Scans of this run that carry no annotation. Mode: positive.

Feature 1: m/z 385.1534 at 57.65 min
weak (0-25%): 72.9230 90.9830 150.9881 168.9100 171.9620 173.9101 217.8960 219.0471 220.9510 222.8391 226.0181 228.9990 240.0880 245.1360 245.8370 246.1861 263.9470 297.1040 298.0951 301.0150
strong (25-100%): 148.9731 161.8750 166.9710 223.1940 225.0480 227.0970 239.0050 241.1310

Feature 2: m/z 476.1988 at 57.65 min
weak (0-25%): 73.0590 150.9450 168.1661 220.9521 225.0810 295.2910 296.9020
strong (25-100%): 91.0661 148.9621 167.0411 222.0850 223.0270 223.9301 226.0251 227.0800 228.1200 239.0301 239.9590 240.8301 242.0321 296.2310 298.0970 300.0721 301.1530 301.9081 302.3170 371.1720 372.1120

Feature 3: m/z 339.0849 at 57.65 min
weak (0-25%): 54.9521 155.1340 197.9810 237.0511
strong (25-100%): 56.9600 68.9970 69.9580 70.9280 83.0751 85.0281 97.0490 119.1231 121.0780 135.1640 172.9581 205.1990 211.0440 217.8290 226.1390 229.0821 233.7980 243.9901 251.2050 253.0761 279.1611 297.0391 299.0830 321.1780

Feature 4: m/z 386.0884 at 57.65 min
weak (0-25%): 56.9820 73.0770 132.9711 149.0761 149.9410 163.0201 219.0420 221.9930 223.0460 225.0030 226.1221 228.1030 240.9671 241.9501 245.9751 247.1241 285.0410 298.9380 301.8151 354.9290 370.3921
strong (25-100%): 71.0871 91.0801 101.1280 111.0741 129.0930 147.0201 227.0971

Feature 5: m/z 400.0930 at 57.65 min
weak (0-25%): 59.0530 72.0341 83.9521 101.9710 112.9711 141.9601 158.9390 213.0260 226.1091 247.0130 300.2280 303.3761 336.0710 355.7400
strong (25-100%): 54.9231 56.9981 71.0881 87.9461 100.9820 110.9530 128.9930 130.0700 198.8690 199.2281 200.0511 241.0340 258.9270 259.3230

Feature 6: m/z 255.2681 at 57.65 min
weak (0-25%): 66.9730 80.9731 92.9760 94.9980 105.1321 121.0891 135.0830 144.9451 150.9600 155.0030 159.0690 162.9170 184.8580 196.9701
strong (25-100%): 54.9571 56.9820 69.0130 70.9911 83.0751 85.1000 88.1090 99.0501 114.0120 141.9620 149.1220 199.2020 211.0950 237.1500

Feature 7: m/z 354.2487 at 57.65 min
weak (0-25%): 69.0930 83.0681 88.1210 99.0431 99.8611 100.9731 103.0270 111.1170 116.8821 142.0120 197.1671 208.9720 210.1370 225.0531 228.9581 243.2520 255.2310 282.7861 287.2940 293.2050 305.0990 309.3210 313.3560 319.0060 335.8760 337.3560
strong (25-100%): 58.9800 87.0400

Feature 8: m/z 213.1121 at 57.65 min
weak (0-25%): 43.9250 45.9221 55.9120 56.9300 68.9890 69.9900 71.0701 71.9290 76.8940 93.1060 95.8940 98.9160 99.9610 105.0610 108.9360 110.9180 120.1560 121.1001 128.9450 140.0850 142.0290 168.1560 182.8880 186.0500
strong (25-100%): 88.0090 95.0840 141.0071 158.0840

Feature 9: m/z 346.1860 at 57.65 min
weak (0-25%): 56.9260 70.0011 82.8891 109.1311 129.0950 129.9971 135.1561 139.1280 181.0930 201.2011 204.9360 209.0080 222.8700 224.0910 232.7490 246.2950 257.1920 271.9310 284.2330 293.0240 300.0731 304.0531 310.1450 314.1910 338.6550
strong (25-100%): 86.9960 99.0680 329.2501

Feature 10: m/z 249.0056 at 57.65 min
weak (0-25%): 66.9550 81.0591 95.1140 104.8790 109.0360 112.0930 115.0980 119.1311 131.0830 133.0280 135.0550 145.0461 147.0040 160.0001 175.1231 189.0760 203.0330 221.0260 221.9460 231.0271 238.7711
strong (25-100%): 57.0290 58.9261 85.9570 118.0711 137.0730 161.0410 193.1771

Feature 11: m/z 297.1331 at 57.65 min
weak (0-25%): 72.0100 80.8911 91.9931 98.0740 98.8940 154.1671 180.7950 209.1100 218.1041 228.9130 229.8200 235.2281 241.1600 266.1190 283.7831
strong (25-100%): 56.9730 73.0010 88.0301 91.0180 174.9371 226.0840 226.8251 227.1700 228.0900 237.9260 252.0320 282.2170 284.1600

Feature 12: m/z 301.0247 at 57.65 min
weak (0-25%): 57.0100 71.1030 96.9020 104.8950 109.0780 133.0390 135.0440 137.1680 163.0210 180.8951 187.2020 211.1120 212.9911 215.9910 218.8350 219.1620 228.9820 239.0371 241.0220 243.0630 273.1111 283.0911
strong (25-100%): 98.9560 113.0441 215.0580 241.9711 255.0920 259.9690

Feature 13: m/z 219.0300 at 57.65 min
weak (0-25%): 77.0530 104.9800 121.0910 145.0120 158.9950 161.0710 163.0490 203.1040
strong (25-100%): 95.0380 140.9440

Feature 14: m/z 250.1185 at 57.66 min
weak (0-25%): 57.9520 84.9250 86.0441 91.0870 104.9230 118.0130 135.9611 158.9650 160.8340 170.2190 207.9931 228.9510
strong (25-100%): 56.9350 58.9490 79.0241 81.0340 84.0581 88.1170 95.9751 98.9310 100.9950 161.9780 165.9451 194.2160 205.9770 222.2111 226.8370 232.0130

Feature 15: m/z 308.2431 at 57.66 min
weak (0-25%): 69.0980 81.0160 84.9711 95.0180 109.1340 115.1340 122.0881 133.1070 148.9370 174.0650 179.1961 184.8640 188.0930 215.8150 224.2410 227.2491 262.2370 270.2910 285.2450
strong (25-100%): 56.9760 58.9851 73.0180 99.1260 121.0581 128.9420 164.0140 189.0700 209.0010

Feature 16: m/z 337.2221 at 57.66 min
weak (0-25%): 54.9710 97.0590 101.0111 108.9630 117.8851 123.1380 136.9501 139.1030 165.1190 166.1310 170.9430 171.9980 183.0870 188.9750 209.1421 212.8980 234.9901 239.2181 244.9910 276.8890 287.1280 290.9671 308.6660 318.9580 319.2740
strong (25-100%): 58.9611 86.9680 249.0860

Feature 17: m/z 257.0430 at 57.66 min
weak (0-25%): 54.9551 69.0150 81.0350 83.0660 85.0810 89.0230 91.0001 102.9380 110.9981 121.1001 123.0861 133.1510 140.9801 149.1910 159.0080 163.1261 171.0241 173.1380 183.0001 199.0101 210.7820 238.9821
strong (25-100%): 56.9380 70.9980 95.0900 108.1230 142.0920 144.9991

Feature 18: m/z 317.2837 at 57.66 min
strong (25-100%): 57.0131 69.0090 88.8610 95.0231 96.9790 98.9240 101.9360 107.1320 109.1390 113.0420 123.1040 133.1141 140.1491 141.0520 149.1421 157.9111 203.1760 217.1250 220.9381 222.2270 225.0520 228.8400 243.0990 257.0440 260.8751 270.9590 299.2580 300.0760

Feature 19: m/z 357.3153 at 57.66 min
weak (0-25%): 54.9040 56.9370 72.0250 74.0440 74.9400 83.0540 92.0180 92.9920 99.0631 114.9281 116.0981 137.1440 147.0070 176.9280 179.0820 205.1941 269.1920 271.0110 285.0790 296.9940 312.3850 315.8990 339.3540
strong (25-100%): 72.9300 91.0780 283.2081 285.8891 286.9960

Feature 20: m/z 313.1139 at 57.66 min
weak (0-25%): 56.9600 99.0190 226.0940
strong (25-100%): 54.9611 91.0111 92.0710 149.0600 149.9590 225.1230

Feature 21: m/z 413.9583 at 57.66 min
weak (0-25%): 86.9410 104.0150 188.1040 189.7830 210.0720 210.9850 243.1031 269.2910 305.1290 306.1900 340.1000 356.0940 368.1731
strong (25-100%): 86.0521 102.0510 205.9850 221.9970 253.8250 294.2720 297.6911 307.0490 334.2421 341.7500 344.1600 344.8670 350.8760 357.7750 396.2190

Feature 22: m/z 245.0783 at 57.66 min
weak (0-25%): 54.9200 83.0450 85.9881 86.8710 99.1060 109.1360 114.0761 115.1400 119.0161 133.0151 140.0061 158.9151 162.0250 170.9201 178.9391 186.9861 189.0141 204.0081 215.0280 218.8910 219.2520 227.2151 234.8221
strong (25-100%): 145.0320 160.9480 162.9600 217.0170 222.0611

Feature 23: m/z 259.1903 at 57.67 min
weak (0-25%): 133.0431 159.9081
strong (25-100%): 54.9810 56.8971 68.9940 72.9400 81.0361 95.0731 99.0350 101.0830 129.0850 131.0170 142.0980 145.0290 146.8531 157.0620 159.0060 161.0311 175.0711 182.9921 189.1010 198.9870 212.8510 215.1950 217.0560 230.8621 235.0251 241.0731

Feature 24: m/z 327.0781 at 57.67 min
weak (0-25%): 71.0111 72.9680 85.0341 91.0800 99.0490 99.9210 111.0370 134.1011 148.9340 153.1310 164.0161 175.1680 204.8441 226.9050 227.8251 233.9050 259.9331 311.0160
strong (25-100%): 221.1180 225.0670 239.0350

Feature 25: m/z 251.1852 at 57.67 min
weak (0-25%): 88.9480 96.1230 109.0220 120.9830 146.9940 148.9220 151.0080 170.0180 176.0631 179.9450 181.0041 192.1611 193.0841 197.9721 206.1960 208.1180 234.1381 241.7771
strong (25-100%): 56.9080 58.9870 59.9810 98.9590 100.9970 150.0490 196.0190 223.9880 228.9320 235.2141

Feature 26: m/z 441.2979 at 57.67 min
weak (0-25%): 351.9870 352.3270
strong (25-100%): 99.0311

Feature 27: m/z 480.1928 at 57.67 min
weak (0-25%): 151.8721 206.9640 221.1280 242.1150 357.7650 362.8311
strong (25-100%): 129.1730 148.9201 150.9231 167.0850 169.0541 222.9540 226.0811 226.7491 227.1200 229.0581 239.0560 241.0260 297.1420 298.9001 299.2270 300.9131 301.9230 303.1300 356.9460 371.1211 373.1250 462.2030

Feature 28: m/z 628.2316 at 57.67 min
weak (0-25%): 73.0390 150.1890 168.8850 229.0560 242.1610 273.0201 295.9330 298.1830 315.1931 373.1581
strong (25-100%): 148.9940 221.0811 222.1861 222.9351 225.0680 225.9691 227.0630 228.0541 238.9280 240.1550 241.1761 297.1070 299.0600 300.1870 301.0560 355.0721 356.9020 370.9970

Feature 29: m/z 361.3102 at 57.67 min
weak (0-25%): 68.9610 81.0090 99.9871 110.9631 145.1001 151.1351 188.0040 189.0760 190.8560 193.0420 212.9850 220.2020 225.2070 301.0660 343.9470
strong (25-100%): 57.0460 70.9191 83.0710 108.9720 129.0730 146.9600 163.1570 164.1621 185.0120 207.1520 215.9930 217.2010 343.3800

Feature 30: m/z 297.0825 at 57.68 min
weak (0-25%): 55.9320 56.9840 69.0550 72.9730 80.9280 83.0470 85.1041 109.1240 113.0361 121.1030 138.1731 225.1541 225.8240 226.2201 228.9140 229.9940 230.9791 253.0800 263.1181 279.8210 281.1980 281.7980
strong (25-100%): 54.9051 90.9850 99.0590 227.1430 227.9841 283.8971

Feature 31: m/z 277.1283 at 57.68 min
weak (0-25%): 54.8940 56.9850 82.9960 106.9771 109.1260 130.9480 132.9850 135.0971 137.1030 146.8181 148.9200 150.9860 161.0261 165.1420 171.0550 172.9880 177.0621 178.9400 183.0921 202.9460 203.2490 216.9770 220.9480 259.0080 259.3090
strong (25-100%): 156.9391 159.0241 235.1351

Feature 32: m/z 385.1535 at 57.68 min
weak (0-25%): 56.9731 71.0390 72.9840 91.0020 149.8490 167.0101 222.0790 223.1250 224.0381 224.9170 226.0881 226.9590 228.0600 239.0490 240.1101 241.0210 245.9310 259.2851 284.7801 285.1300 297.9331 299.0140 370.9840
strong (25-100%): 101.0240 111.0041 129.0660 147.0471 355.1080

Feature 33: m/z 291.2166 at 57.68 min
weak (0-25%): 56.9360 58.9061 71.0260 81.0061 84.9981 123.0960 133.0640 135.0501 139.0260 149.0391 163.1421 175.0190 181.0631 191.1650 201.9651 233.1180 237.0631 247.2050 250.9740 257.2391 275.1380
strong (25-100%): 101.1251

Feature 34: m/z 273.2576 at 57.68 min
weak (0-25%): 105.0820 112.1440 151.0761 208.8900 229.1130 246.8420
strong (25-100%): 56.9510 68.9860 84.0450 95.0390 99.0850 107.0050 109.0670 111.0140 139.1220 157.0030 175.1350 177.1350 187.1850 191.2440 197.1060 198.1301 199.0930 203.0050 215.0290 217.0991 230.8470 254.9830

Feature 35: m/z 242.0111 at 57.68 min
weak (0-25%): 104.8971 116.0290 129.8580 156.9171 177.9741 219.1380
strong (25-100%): 56.9731 68.8880 81.0021 85.0490 86.0010 88.0900 97.0391 100.0041 105.9240 114.0231 126.1221 127.0690 136.8181 157.8990 160.0230 175.9960 197.1520 198.0250 213.9080 215.9160 216.2380 224.0390

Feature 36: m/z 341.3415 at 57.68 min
weak (0-25%): 54.9440 56.9450 71.0910 85.0170 325.0060
strong (25-100%): 72.9351 91.0730 99.0380

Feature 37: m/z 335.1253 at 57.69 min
weak (0-25%): 98.9800 99.8750 124.8911 135.0780 137.1200 150.9971 163.0301 175.1231 193.0890 221.0351 232.9810 235.0910 240.9380 252.8750 273.1630 274.9470 284.8061 290.9580 317.1300 318.3090
strong (25-100%): 85.0760 109.1161 121.0510 148.8480 149.1650 241.2760 289.1470 307.0081

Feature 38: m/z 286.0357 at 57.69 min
weak (0-25%): 55.0601 70.9941 83.0021 85.0150 95.1110 99.0670 139.0720 153.0711 158.8761 159.9040 172.8601 211.9501 226.0841 240.9181 243.9681 251.1721 263.0080 268.0870 269.0840 269.7980 270.1390
strong (25-100%): 56.9341 145.0100 160.9550 163.0060 217.0430 219.0000 245.0390

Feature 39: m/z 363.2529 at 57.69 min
weak (0-25%): 250.9500 345.1120 363.2540
strong (25-100%): 56.9670 148.9670

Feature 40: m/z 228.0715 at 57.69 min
weak (0-25%): 56.9430 59.9841 71.0671 72.9970 74.0431 81.0370 84.9901 88.0650 93.0470 95.0030 98.0720 100.1051 101.8600 107.9981 109.1170 139.1091 140.9070 149.0330 151.0540 172.1410 182.1950 192.9390 210.1361 218.0911
strong (25-100%): 54.9741 55.8970 84.1200 200.0440

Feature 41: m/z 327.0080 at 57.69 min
weak (0-25%): 57.0160 73.0091 90.9320 98.9591 111.0561 154.1260 166.9270 174.9601 241.1651 283.0291 300.0610 309.9901
strong (25-100%): 221.0871 224.9910 238.9361

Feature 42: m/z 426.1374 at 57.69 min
weak (0-25%): 58.9500 74.0810 85.9930 96.9570 98.9991 110.9250 127.9431 196.0841 210.1301 210.9870 236.0290 248.9310 260.1310 270.0881 274.2750 285.1430 288.8460 300.9470 309.2550 314.7140 327.2250 336.1130 337.3880 349.0710 367.2240
strong (25-100%): 101.0940 228.9881 271.0360

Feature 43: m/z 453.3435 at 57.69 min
weak (0-25%): 64.9650 100.0140 116.9761 126.9450 182.0650 229.2550 233.2670 264.8121 291.8590 302.3420 313.2660 331.8170 333.2061 353.3631 360.9160 365.2110 367.8990 379.0610 390.9050 393.0970 422.9470
strong (25-100%): 210.1621 219.2331 277.2711 335.2141 336.3190 435.2601 436.5210

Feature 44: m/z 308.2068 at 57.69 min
weak (0-25%): 44.9680 69.0041 70.9381 72.8900 89.0651 90.9190 92.9760 99.0431 101.8531 120.9901 122.0350 129.0580 132.9820 149.0891 157.0680 159.0500 164.1300 172.9580 182.1400 203.1271 214.1151 234.0690 261.9320 272.0100 290.9730
strong (25-100%): 56.9090 58.9830 101.0730

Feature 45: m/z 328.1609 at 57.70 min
weak (0-25%): 174.9720 176.9770 187.0890 221.0750 222.0070 226.0140 239.1240 240.0840
strong (25-100%): 98.9861

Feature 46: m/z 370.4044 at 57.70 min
weak (0-25%): 68.9110 72.9420 85.0410 91.0231 142.9561 223.1091 225.0080 226.9840 280.9791 281.8110 282.2860 298.9231 299.2231 328.1150
strong (25-100%): 148.9830 149.9400 167.0800 167.9951 300.0471

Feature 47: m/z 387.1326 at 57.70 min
weak (0-25%): 91.0590 91.8750 99.0091 161.8620 168.0770 169.0520 171.9861 173.9841 220.1091 220.9410 226.0850 229.0801 240.0361 264.1220 297.1830 298.1240 301.1490
strong (25-100%): 73.0440 149.0080 167.0350 217.9630 223.0470 225.0890 227.0430 239.0130 241.0970 245.9541 299.0410

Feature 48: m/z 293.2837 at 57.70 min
weak (0-25%): 54.9150 57.0331 58.9870 71.0280 83.0170 84.9970 96.9970 107.0590 108.9390 111.0470 123.0970 131.0590 143.0261 148.9300 152.9830 181.0171 202.1740 203.0581 209.0671 222.9960 237.1510 247.2900 257.1570 275.1670
strong (25-100%): 101.0601

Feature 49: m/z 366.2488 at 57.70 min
weak (0-25%): 88.0790 89.1061 117.1140 126.0341 128.8740 130.0710 132.9511 180.9400 205.0300 220.9090 225.0060 226.0270 232.9440 242.8000 267.9340 270.0560 287.3170 302.9400 309.0310 324.1790 324.9980 349.2491 350.9120
strong (25-100%): 56.9030 58.9840 101.0400 115.1290 157.0110

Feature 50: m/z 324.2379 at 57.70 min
weak (0-25%): 56.8890 72.8820 95.0460 99.0811 107.0070 161.1060 162.8861 173.0300 175.0821 175.9600 182.9451 184.0260 186.0410 200.9440 205.0260 221.1190 221.9130 242.2900 243.7900 245.9781 281.9330 282.3100 306.0431
strong (25-100%): 58.9470 87.0160 97.1211 101.1080 115.0190

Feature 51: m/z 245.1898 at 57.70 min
weak (0-25%): 54.9370 73.0371 83.0520 84.0070 86.0540 86.8990 99.0320 102.9100 114.0790 133.1420 139.8960 149.0840 159.0110 162.0011 172.9620 178.9430 189.0150 204.1120 214.7510 215.0611 219.0230 227.2011 234.9270
strong (25-100%): 144.9211 160.9861 162.9641 216.9570 222.0900

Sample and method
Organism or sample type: Homo sapiens
Acquired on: Orbitrap Eclipse
Preparation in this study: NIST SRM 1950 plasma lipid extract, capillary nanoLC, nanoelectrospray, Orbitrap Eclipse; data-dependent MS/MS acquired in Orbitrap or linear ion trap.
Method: MS/MS in quadrupole linear ion trap
Material: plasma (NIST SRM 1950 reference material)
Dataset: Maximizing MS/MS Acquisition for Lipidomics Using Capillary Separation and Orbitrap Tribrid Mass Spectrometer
